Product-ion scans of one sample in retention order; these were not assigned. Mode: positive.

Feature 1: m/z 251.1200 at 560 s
147.130 2
191.054 5
204.975 13
207.014 6
209.053 5
218.996 17
223.008 100
233.057 11

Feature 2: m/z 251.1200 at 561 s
190.987 5
205.014 12
206.202 2
207.026 6
209.032 4
218.992 17
223.021 100
233.092 9
237.102 2

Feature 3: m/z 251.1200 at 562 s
191.032 4
205.022 11
207.039 6
209.037 4
219.020 19
223.046 100
233.128 10

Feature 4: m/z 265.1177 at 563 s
147.194 14
205.043 2
219.198 13
220.199 4
223.101 4
237.110 5
247.265 100

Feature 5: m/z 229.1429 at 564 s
101.138 3
111.071 8
129.101 38
141.090 4
147.077 45
183.066 3
185.121 3
187.107 2
193.104 12
197.004 10
201.120 5
211.124 100

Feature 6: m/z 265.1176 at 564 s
136.125 7
147.091 13
219.125 12
220.127 3
223.061 5
237.047 4
247.206 100

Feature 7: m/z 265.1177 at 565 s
136.133 7
147.123 13
219.123 11
220.143 3
223.100 5
237.087 5
247.202 100

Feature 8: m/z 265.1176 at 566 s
136.145 7
147.103 12
219.126 12
220.130 3
223.071 5
237.039 6
247.192 100

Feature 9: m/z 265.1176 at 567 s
136.145 6
147.142 13
219.164 11
220.190 3
223.065 5
233.113 2
237.039 6
247.262 100

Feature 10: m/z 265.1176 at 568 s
147.140 14
205.032 3
219.166 13
220.171 3
223.110 6
233.081 3
237.124 8
247.219 100

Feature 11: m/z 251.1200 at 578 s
190.953 4
204.987 5
207.096 5
209.004 3
219.010 15
222.995 100
233.107 10

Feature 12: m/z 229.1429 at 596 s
111.083 7
129.100 35
141.137 4
147.100 46
183.105 3
185.068 6
186.045 3
187.130 3
193.157 13
197.089 8
201.018 8
211.147 100

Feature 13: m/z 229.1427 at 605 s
111.100 6
129.102 30
141.104 4
147.101 38
155.086 2
172.994 2
183.184 3
185.063 3
186.121 3
187.204 2
193.105 10
197.087 7
199.052 2
201.087 7
202.207 3
211.141 100
211.757 6

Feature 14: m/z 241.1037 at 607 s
131.093 20
152.107 9
155.176 8
179.107 13
180.066 42
181.074 61
183.090 11
185.013 11
191.166 7
193.124 9
194.047 21
195.085 27
196.994 32
198.108 10
199.107 9
205.090 16
209.076 98
211.021 20
213.054 35
222.095 42
223.139 100
226.084 10

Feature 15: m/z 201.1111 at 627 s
111.102 28
129.081 91
145.104 6
147.154 7
155.140 4
157.076 2
159.154 5
169.127 5
173.133 8
174.148 2
183.117 100
184.153 3

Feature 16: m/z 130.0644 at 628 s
85.113 14
86.065 46
87.037 64
88.110 40
100.081 2
101.018 9
102.073 100
103.062 5
112.099 36
113.095 30
113.978 3

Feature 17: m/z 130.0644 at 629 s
74.044 11
84.065 100
86.100 14
87.039 21
88.099 16
98.105 9
102.117 35
112.023 17
113.143 14

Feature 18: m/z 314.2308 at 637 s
135.132 10
144.099 2
153.113 19
171.114 2
255.194 100

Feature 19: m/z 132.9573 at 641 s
86.116 6
87.117 9
88.073 9
89.011 81
91.069 6
101.036 77
105.131 100
106.129 3

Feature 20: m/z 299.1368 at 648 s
198.096 7
211.096 5
212.143 8
225.129 6
226.161 12
227.164 5
238.167 7
239.134 17
240.160 21
253.162 7
254.184 16
255.219 14
256.192 8
257.183 17
269.193 3
271.201 100
272.201 12
281.224 9
282.182 15
283.223 3
284.191 26
285.165 3

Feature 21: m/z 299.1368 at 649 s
198.087 6
211.149 5
212.156 6
225.102 6
226.141 13
227.137 6
238.150 6
239.158 17
240.153 22
241.211 3
253.173 6
254.172 15
255.204 18
256.171 6
257.178 17
269.171 4
271.212 100
272.197 12
281.206 10
282.171 15
284.177 28
285.171 4

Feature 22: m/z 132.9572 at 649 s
87.117 5
88.048 6
88.951 68
91.081 5
93.084 4
101.042 53
105.093 100

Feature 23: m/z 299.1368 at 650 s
198.202 5
211.127 5
212.121 7
225.113 7
226.148 11
227.179 6
238.172 7
239.199 19
240.172 21
241.142 3
253.214 6
254.188 16
255.206 18
256.197 8
257.180 15
269.174 5
271.211 100
272.186 13
281.209 10
282.183 20
284.176 28
285.174 3

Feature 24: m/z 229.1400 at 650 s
111.116 7
117.032 4
129.061 28
141.130 5
147.055 41
169.108 6
173.149 3
183.136 5
187.136 8
193.140 11
194.177 2
197.094 11
199.099 2
211.141 100
212.207 5

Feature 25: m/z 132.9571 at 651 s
87.055 8
88.056 7
88.996 65
90.068 3
101.039 62
105.106 100
106.137 3

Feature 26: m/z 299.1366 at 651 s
197.099 4
198.141 6
211.128 6
212.133 7
225.159 7
226.149 12
227.188 8
238.198 6
239.172 20
240.196 25
253.201 6
254.190 15
255.214 19
256.224 7
257.197 18
269.243 6
271.217 100
272.219 16
281.241 12
282.203 19
284.212 27
285.316 4

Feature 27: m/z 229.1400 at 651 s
83.105 7
111.090 7
129.059 36
141.145 5
147.023 40
159.137 3
169.098 4
173.144 5
179.135 2
183.176 3
185.065 3
187.069 8
193.144 12
197.011 9
199.063 3
201.138 9
211.091 100
212.216 4
214.141 7

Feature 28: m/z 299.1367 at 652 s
197.114 3
198.099 6
211.146 6
212.110 6
225.121 7
226.118 13
227.191 5
238.156 8
239.150 20
240.178 23
253.220 6
254.165 16
255.174 17
256.214 8
257.162 18
269.190 5
271.175 100
272.169 13
281.210 11
282.174 15
284.173 27
285.141 4

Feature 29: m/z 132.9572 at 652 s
87.113 5
88.967 65
101.009 52
105.097 100
115.007 2

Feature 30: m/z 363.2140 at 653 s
121.095 12
147.133 4
209.133 4
223.189 6
225.182 5
239.208 5
241.189 8
249.223 8
251.246 9
263.270 6
267.293 28
269.269 16
279.261 8
281.261 15
285.291 7
291.293 17
297.269 24
299.276 6
309.318 62
315.321 8
327.315 100
345.316 57

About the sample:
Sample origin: Homo sapiens
Mass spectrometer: LTQ Orbitrap Velos (Thermo Scientific)
Material: maternal plasma
Project: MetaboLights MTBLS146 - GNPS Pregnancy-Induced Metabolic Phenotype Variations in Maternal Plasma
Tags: Homo sapiens
